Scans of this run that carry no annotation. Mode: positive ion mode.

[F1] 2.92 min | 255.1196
130.0635:14.0|132.0819:33.6|133.0917:8.7|135.0825:10.1|141.0703:9.2|143.0672:9.0|144.0785:10.6|146.0938:12.2|
156.0856:8.3|183.0554:9.2|184.1077:11.3|198.1267:19.3|213.0723:23.0|213.1337:10.3|240.1449:11.7|240.1728:51.3|
253.1418:16.1|255.1198:100.0

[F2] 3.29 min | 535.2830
170.1552:7.7|192.1340:7.2|198.1497:8.7|259.1790:9.2|275.1739:13.2|303.1652:11.1|319.1657:7.8|320.1953:15.1|
345.1857:6.0|390.2335:6.5|391.2174:6.2|404.2152:10.7|432.2429:5.3|456.2811:11.2|474.2921:100.0|475.2916:18.3|
516.3065:13.2|517.3084:6.7

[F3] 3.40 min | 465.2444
137.0606:7.1|140.0511:8.9|149.0591:7.7|161.0944:7.1|184.0401:7.7|267.0840:5.5|312.1686:8.5|319.2258:7.1|
353.1522:18.5|381.1480:13.0|393.1689:5.5|447.2373:16.7|463.2424:9.8|465.2446:100.0

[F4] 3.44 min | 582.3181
121.0696:8.3|223.0824:13.2|259.2001:6.3|303.1605:6.5|311.1303:9.4|321.1808:6.7|334.1906:12.3|362.2410:10.5|
390.2317:11.9|401.2342:8.5|435.2327:6.9|448.2425:6.5|476.2641:6.7|518.2311:8.9|518.3196:70.9|519.3258:15.9|
580.3389:12.8|582.3165:100.0

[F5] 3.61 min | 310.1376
91.0450:6.6|103.0151:7.8|106.0651:10.3|108.0802:7.8|137.0279:6.4|140.0291:9.3|140.0506:9.3|142.0730:7.7|
160.1089:9.6|162.1261:9.1|166.0699:12.5|180.0811:8.6|184.0995:6.2|232.1192:9.1|273.1815:6.2|274.1607:12.7|
275.1567:10.5|310.1371:100.0

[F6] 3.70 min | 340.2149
249.1319:43.4|279.1478:34.9|285.2189:69.9|299.1763:51.8|322.2065:100.0|322.7010:72.3

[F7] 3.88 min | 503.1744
105.0709:6.7|223.0511:5.2|265.3199:7.3|275.1117:6.3|276.1192:9.8|277.1132:5.4|303.1174:5.6|319.0908:5.0|
355.0576:7.3|374.1862:10.2|380.1859:6.7|386.1910:6.5|401.1900:6.5|442.2850:7.9|459.1816:27.1|460.1910:8.1|
501.1951:6.2|503.1732:100.0

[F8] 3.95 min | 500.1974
107.0829:3.9|149.0137:4.8|184.0727:5.3|189.0516:2.6|210.0344:5.3|254.1095:3.3|274.1484:2.5|281.0696:2.9|
296.0102:2.7|296.0808:12.5|310.0948:10.6|311.1064:10.5|312.1034:4.5|331.1590:2.5|402.1617:46.4|403.1622:18.1|
404.1631:5.8|500.1974:100.0

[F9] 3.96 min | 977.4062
386.0209:5.2|402.1604:52.9|403.1623:9.7|500.1971:100.0|501.2002:28.7|502.2044:10.7|503.1900:4.2

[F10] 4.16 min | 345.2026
99.0108:5.9|161.0920:7.6|225.1638:7.6|289.1080:8.0|327.2400:6.8|343.1290:6.6|343.2172:23.1|345.2015:100.0

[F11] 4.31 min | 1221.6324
337.1809:4.5|355.1906:5.1|405.1635:9.0|437.1888:100.0|438.1934:27.4|439.1979:8.7|829.4111:54.6|830.4056:20.0|
831.4113:6.8

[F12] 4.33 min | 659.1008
138.0356:5.7|172.9835:6.0|222.0184:18.2|354.0498:7.5|380.1044:17.1|382.1070:5.7|424.0930:100.0|425.0997:19.0|
426.0426:6.3|426.0924:20.3|427.0988:8.6|579.1458:7.5|623.0707:6.4|623.1240:47.9|624.1290:28.8|625.1242:17.3|
639.1172:7.2|659.0998:60.2

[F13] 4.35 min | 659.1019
182.0262:5.4|222.0175:30.8|380.1032:18.0|381.1040:7.3|382.0985:4.6|424.0956:100.0|425.0994:26.3|426.0942:33.5|
427.0947:7.7|553.0848:7.1|555.0762:7.7|579.1361:5.0|580.1443:5.0|623.1248:56.6|624.1248:19.8|625.1232:20.1|
626.1259:5.2|659.1005:95.0

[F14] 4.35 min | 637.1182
121.1000:9.6|136.0237:4.8|157.0787:6.1|164.0152:8.3|165.0162:5.4|182.0259:55.6|183.0286:7.9|184.0247:6.8|
200.0381:100.0|201.0361:11.9|202.0305:8.8|205.0798:5.8|331.1844:4.2|438.0883:6.4|560.7272:4.2|619.1146:4.2|
637.1206:53.6

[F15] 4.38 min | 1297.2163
200.0374:4.2|623.1250:19.2|624.1238:7.9|625.1242:9.0|626.1199:4.1|638.1299:4.1|639.1153:4.4|641.1174:4.1|
659.0250:5.5|659.1023:100.0|660.1024:54.7|661.0994:79.1|662.0244:4.7|662.1006:21.7|663.0938:18.0

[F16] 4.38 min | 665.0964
222.0189:19.4|223.0222:12.1|224.0163:12.1|424.0970:10.8|425.0993:18.2|426.0924:47.7|427.0947:24.8|428.0925:16.8|
429.0938:10.8|623.1199:9.3|624.1305:10.0|625.1230:24.9|626.1300:26.1|627.1243:9.1|661.1080:10.8|662.1038:78.5|
663.0961:100.0|665.1011:13.4

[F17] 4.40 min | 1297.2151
195.0554:4.1|623.1262:17.4|624.1262:5.0|625.1234:12.3|637.1085:4.8|639.1127:5.6|659.1002:100.0|660.1067:42.6|
661.0999:75.7|662.1004:26.7|663.0990:15.7

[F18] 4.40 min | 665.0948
222.0179:46.8|382.1022:11.5|424.0955:34.0|425.0983:23.7|426.0915:81.8|427.0926:34.0|428.0922:22.5|581.1243:17.7|
583.1328:14.0|624.1275:17.9|625.1226:38.1|626.1268:17.3|627.1213:17.3|628.1050:12.2|661.1042:19.4|662.1029:94.6|
663.0999:100.0|665.0931:26.2

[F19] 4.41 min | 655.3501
169.0135:5.8|182.0263:27.3|187.0316:6.4|200.0371:23.6|218.0461:7.2|222.0184:21.3|322.0657:5.7|329.1448:7.7|
339.1967:6.7|380.1052:20.4|424.0937:100.0|553.0771:7.4|579.1270:9.6|623.1248:51.3|637.1195:14.2|638.1174:6.1|
639.1145:5.7|640.0996:5.9

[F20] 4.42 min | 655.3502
127.0156:15.1|182.0271:40.6|200.0355:39.0|205.0336:23.9|209.0446:14.7|222.0187:53.8|299.1660:19.9|329.1452:19.1|
345.1350:25.1|347.1532:24.3|380.1055:39.0|424.0937:100.0|425.1085:21.5|553.0834:25.9|579.1381:24.3|623.1261:89.6|
637.1122:17.5|639.1255:32.3

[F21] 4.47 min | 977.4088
482.1859:4.2|500.1959:100.0|501.1972:28.0|502.1972:20.5|502.3240:27.8|503.3203:6.0

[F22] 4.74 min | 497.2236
142.0513:9.2|158.0652:13.5|166.0326:7.4|167.0362:7.7|168.0454:9.0|182.1511:11.3|183.0578:9.7|184.0417:9.2|
185.0733:11.4|203.0881:8.4|225.9862:8.7|237.1044:8.5|250.1418:10.3|282.1272:15.3|348.2105:9.2|479.2182:8.9|
495.2083:49.6|497.2239:100.0

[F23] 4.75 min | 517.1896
188.9736:6.3|252.0151:6.1|274.0778:6.3|360.1614:4.5|390.1108:4.3|400.2048:9.6|415.2146:14.3|473.2014:25.8|
476.2092:5.8|517.1880:100.0

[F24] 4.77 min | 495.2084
140.0540:6.3|151.0840:4.0|166.0294:10.2|182.1534:15.7|184.0406:30.1|185.0450:4.4|212.0545:5.1|228.0783:4.6|
237.1048:7.4|266.1335:4.6|269.0396:5.6|277.1371:4.8|280.0710:4.7|287.0485:4.3|314.0613:12.4|368.1059:5.1|
477.2052:5.8|495.2086:100.0

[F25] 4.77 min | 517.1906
241.0170:2.8|248.0830:3.4|289.1287:7.4|316.1366:3.0|333.1123:4.2|334.1044:3.0|334.1541:4.0|372.1164:3.1|
376.0792:2.8|388.1995:8.5|389.2068:2.9|400.2027:3.7|415.2171:10.3|416.2183:2.9|473.1985:19.0|474.2025:5.1|
475.2003:4.9|517.1909:100.0

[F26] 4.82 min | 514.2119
190.1208:14.5|228.1079:11.4|247.0758:8.0|288.2384:11.7|289.1301:23.9|307.1502:15.4|334.1530:9.4|358.1436:10.5|
358.1835:10.3|376.0723:12.8|388.2042:74.7|390.1290:20.5|400.1988:26.8|415.2117:43.3|416.2153:16.5|473.2012:100.0|
474.2084:21.7|514.2137:40.7

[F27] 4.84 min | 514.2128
206.0506:12.4|249.0692:8.7|310.0977:13.4|317.1307:13.4|330.0862:9.9|334.1093:10.2|371.1120:12.7|388.2011:44.8|
389.2055:21.4|390.1273:20.6|400.2023:14.2|408.1396:23.4|415.2141:28.9|462.9809:9.2|473.2017:50.0|474.2002:20.4|
500.6587:9.2|514.2129:100.0

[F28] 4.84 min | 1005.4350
296.1231:9.3|514.2112:100.0|515.2163:48.7|516.2097:7.2|517.1909:41.1|518.1933:11.6

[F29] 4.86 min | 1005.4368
514.2128:100.0|515.2159:27.2|516.2124:6.9|517.1914:27.3|518.1929:5.6

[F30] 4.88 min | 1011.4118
514.2125:36.5|515.2162:27.7|516.2136:15.2|517.1915:100.0|518.1943:35.0|519.1882:13.3

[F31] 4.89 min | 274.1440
105.0713:4.6|113.0592:100.0|114.0627:9.2|116.0052:5.3|117.0710:8.2|119.0734:8.0|131.0889:4.2|134.0949:68.8|
135.0998:9.2|163.1434:7.4|188.0581:4.0|241.2045:5.9|246.1460:9.1|258.2061:5.3|267.0802:9.6|268.0759:6.2|
274.1407:28.2

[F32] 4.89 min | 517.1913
231.1400:2.7|289.1331:5.6|333.1083:4.9|334.1500:3.4|388.2011:11.2|389.2046:2.5|390.1262:5.8|400.1982:4.0|
415.2114:11.1|416.2114:3.2|473.1999:23.0|474.2017:3.9|475.2086:3.4|514.2119:25.8|514.6841:2.3|515.2158:20.9|
515.6806:3.9|517.1905:100.0

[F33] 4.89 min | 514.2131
113.0588:3.1|156.0148:2.5|220.0835:2.8|274.1429:4.1|289.1313:4.1|296.1251:5.2|310.1003:6.0|333.1058:4.5|
388.2000:9.0|390.1290:6.9|400.2017:4.8|408.1316:3.9|415.2138:7.6|473.1977:20.0|474.2063:4.2|482.1894:2.5|
512.6964:7.8|514.2122:100.0

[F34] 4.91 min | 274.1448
113.0590:100.0|114.0619:8.4|119.0742:7.2|134.0962:62.5|135.1019:7.5|246.1462:4.8|274.1419:28.0

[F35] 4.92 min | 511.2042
112.0213:41.3|113.0591:22.0|114.0636:12.0|143.0645:100.0|154.0179:16.8|187.9778:32.7|188.0522:27.5|189.9764:30.4|
274.1433:15.5|276.0860:12.2|296.1231:40.8|310.0979:32.7|343.1339:16.1|369.9517:12.5|371.9369:11.8|402.1561:16.4|
408.1330:54.8|511.2069:14.2

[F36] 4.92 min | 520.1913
113.0585:5.3|206.0485:5.7|333.1060:5.1|388.2014:10.6|389.2087:4.5|390.1296:6.1|391.1274:5.1|401.1989:4.4|
415.2089:7.2|416.2147:5.8|473.2010:39.8|474.2039:27.7|475.1972:10.5|476.1988:7.9|517.1910:100.0|518.0988:4.8|
518.1946:73.2|520.1940:10.7

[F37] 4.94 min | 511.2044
112.0215:53.0|134.0944:22.1|143.0623:100.0|154.0166:22.4|156.0148:13.3|187.9796:34.4|188.0531:15.7|188.9772:15.8|
189.9760:36.6|268.1324:11.6|296.1259:56.8|310.0973:14.5|343.1393:11.0|369.9485:11.1|402.1585:14.8|408.1345:36.5|
507.1706:11.6|511.2064:25.3

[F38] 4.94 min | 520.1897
134.0983:5.4|188.0513:6.8|191.9720:7.1|243.9256:5.6|315.9878:5.4|333.1071:5.8|334.0230:5.1|390.1250:9.6|
400.2028:5.8|415.2123:5.9|473.1997:25.3|474.2006:12.3|511.2022:6.8|511.7111:5.5|517.1899:100.0|518.0094:6.4|
518.1945:47.6|520.1875:11.9

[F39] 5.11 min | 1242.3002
514.2125:100.0|515.2167:36.3|516.2182:12.7|517.1931:7.7

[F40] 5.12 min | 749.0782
157.0996:37.1|199.1526:32.7|209.1336:31.1|223.1472:82.7|237.1601:26.4|241.1577:87.6|242.1609:23.4|279.1778:27.5|
297.1817:56.9|421.1936:54.1|422.2036:25.3|425.1005:29.1|481.2185:36.0|609.1329:41.5|610.1296:24.7|669.1541:98.9|
670.1503:33.0|749.0773:100.0

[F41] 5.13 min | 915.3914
296.1253:4.5|382.1189:8.1|424.1664:16.9|426.1576:9.1|473.2149:4.5|514.1264:4.5|514.2119:100.0|515.2123:19.8|
516.2077:9.9|517.1922:12.1|591.4109:5.2

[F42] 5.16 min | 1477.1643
223.1463:10.7|425.0977:6.3|467.0957:7.2|481.2120:8.3|485.1188:6.3|609.1309:35.0|610.1394:10.9|611.1367:6.6|
669.1517:100.0|670.1505:36.4|671.1600:7.9|687.1546:7.2|749.0781:95.7|750.0786:19.9|751.0792:73.8|752.0742:28.4|
753.0666:9.6|1477.1691:6.4

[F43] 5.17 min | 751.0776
175.1120:17.7|223.1479:47.2|224.1489:15.1|227.1440:17.9|237.1631:21.4|241.1586:37.0|279.1725:38.3|297.1831:46.5|
339.1961:15.5|407.0838:15.8|421.1972:32.6|425.0971:19.2|481.2199:19.1|609.1289:24.3|669.1548:74.5|670.1536:24.3|
749.0782:100.0|751.0770:95.3

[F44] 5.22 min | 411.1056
134.1006:6.1|155.0711:4.5|173.0290:6.0|188.0523:100.0|189.0158:4.3|189.0539:8.8|190.0564:9.6|193.0187:15.1|
411.1028:27.3

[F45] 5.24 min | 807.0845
221.1333:37.8|235.1454:71.6|236.1538:36.1|239.1418:54.4|253.1575:42.2|277.1554:38.1|278.1628:44.8|295.1676:66.3|
296.1749:41.5|313.1797:31.3|355.1891:40.7|423.0769:31.8|479.2007:46.3|486.9945:27.5|539.2212:31.3|727.1559:87.2|
728.1594:30.8|807.0881:100.0

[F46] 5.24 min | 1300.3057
514.2124:100.0|515.2145:32.2|516.2125:14.2|517.1904:10.8

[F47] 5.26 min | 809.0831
221.1316:21.9|235.1471:17.8|236.1527:19.2|239.1415:29.5|253.1571:24.8|254.1648:16.8|277.1573:28.1|295.1677:50.6|
296.1742:25.5|355.1882:33.6|423.0808:18.6|479.2011:19.7|539.2222:27.5|667.1369:29.6|727.1567:64.6|728.1624:27.0|
807.0845:83.8|809.0824:100.0

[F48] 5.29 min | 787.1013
221.1321:34.2|235.1469:63.9|236.1539:33.9|237.1626:26.6|239.1421:30.8|278.1650:23.0|279.1736:79.5|363.0611:28.2|
405.0681:28.8|444.9839:21.8|484.9969:89.4|485.9989:22.0|486.9935:100.0|503.0062:37.1|505.0058:47.7|545.0150:35.5|
547.0164:46.2|605.0374:21.6

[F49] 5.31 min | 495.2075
113.0596:49.0|114.0640:7.3|134.0947:36.1|135.0992:20.1|136.1045:6.1|140.0534:4.2|184.0416:12.9|185.0681:7.7|
188.0328:4.3|188.0547:5.4|246.1495:8.9|274.1426:100.0|275.1461:30.4|314.0577:10.0|321.0594:6.0|495.2092:27.7

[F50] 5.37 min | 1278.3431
456.2708:10.6|492.2470:100.0|493.2502:37.5|494.2451:31.4|495.2482:8.9

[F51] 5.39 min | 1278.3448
432.2217:4.3|456.2689:7.8|457.2745:6.2|492.2472:100.0|493.2508:34.1|494.2467:35.3|495.2499:9.9

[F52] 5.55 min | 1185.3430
239.1407:5.8|295.1677:4.0|339.1560:5.0|397.2221:5.5|399.1907:4.6|399.2479:100.0|400.2534:34.4|401.2513:12.1|
423.0821:8.6|667.1258:4.4|668.1304:6.7|727.0828:4.2|727.1631:6.3|728.1544:7.3|807.0810:6.3

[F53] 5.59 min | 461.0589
123.1071:6.4|134.0954:12.1|150.0249:6.4|173.0253:6.2|186.0149:6.7|187.0321:7.4|188.0516:100.0|188.9653:5.9|
189.0539:17.6|190.0463:11.2|219.0938:28.9|222.9934:7.0|253.0288:7.6|255.0284:5.9|294.1784:6.0|317.2032:6.4|
402.2823:8.4|461.0577:17.8

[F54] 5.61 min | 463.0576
134.0957:12.8|144.0783:4.3|150.0371:4.8|155.0736:5.0|173.0277:8.0|186.0353:8.3|188.0522:100.0|189.0539:13.8|
190.0503:9.3|219.0934:14.2|220.0999:5.0|221.9875:4.7|276.0123:4.1|461.0637:5.9|463.0591:9.9

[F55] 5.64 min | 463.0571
134.0950:17.0|173.0315:7.8|186.0378:7.6|188.0520:100.0|189.0555:11.9|190.0502:4.5|199.1485:4.4|219.0938:14.4|
346.1977:4.0|461.0620:11.1|463.0575:18.2

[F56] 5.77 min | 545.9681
112.0213:39.7|116.0261:8.4|143.0638:100.0|144.0649:5.1|152.0017:10.2|153.9996:5.3|170.9544:4.7|187.9784:42.5|
189.9756:49.4|191.9729:6.3|373.9194:4.9|375.9138:4.6|377.9158:4.9|401.9115:5.3|403.9108:6.9|405.9098:5.0|
543.9698:14.0|545.9676:45.5

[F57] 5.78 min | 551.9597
112.0212:48.8|116.0264:7.3|143.0631:100.0|144.0664:11.6|145.0603:19.1|152.0032:10.8|153.9991:19.9|155.9953:9.9|
189.9760:58.0|190.9800:8.0|191.9734:53.7|193.9717:9.8|379.9055:16.2|381.9085:7.3|407.9097:21.9|548.9712:11.5|
549.9597:57.2|551.9554:29.5

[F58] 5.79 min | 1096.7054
512.3476:9.5|540.3412:24.2|541.3443:9.1|557.3704:5.2|562.3239:100.0|563.3278:12.3

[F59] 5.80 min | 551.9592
112.0217:61.4|114.0169:7.8|124.9724:12.8|143.0629:100.0|144.0656:14.8|145.0577:28.7|153.9985:13.8|172.9483:7.1|
187.9785:9.2|189.9754:58.6|190.9790:8.7|191.9723:70.0|193.9705:7.0|379.9106:11.8|407.9064:15.8|548.9675:18.9|
549.9610:80.5|551.9591:41.0

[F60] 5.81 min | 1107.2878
562.3239:100.0|563.3268:44.5|564.3294:12.5

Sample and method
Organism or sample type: Alcyonacea (coral)
Mass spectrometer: maXis 4G
Preparation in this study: Extracts analysed on a maXis 4G Q-TOF mass spectrometer.
Run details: material: coral extract; method: maXis 4G, LC-MS/MS
Dataset: SIO coral
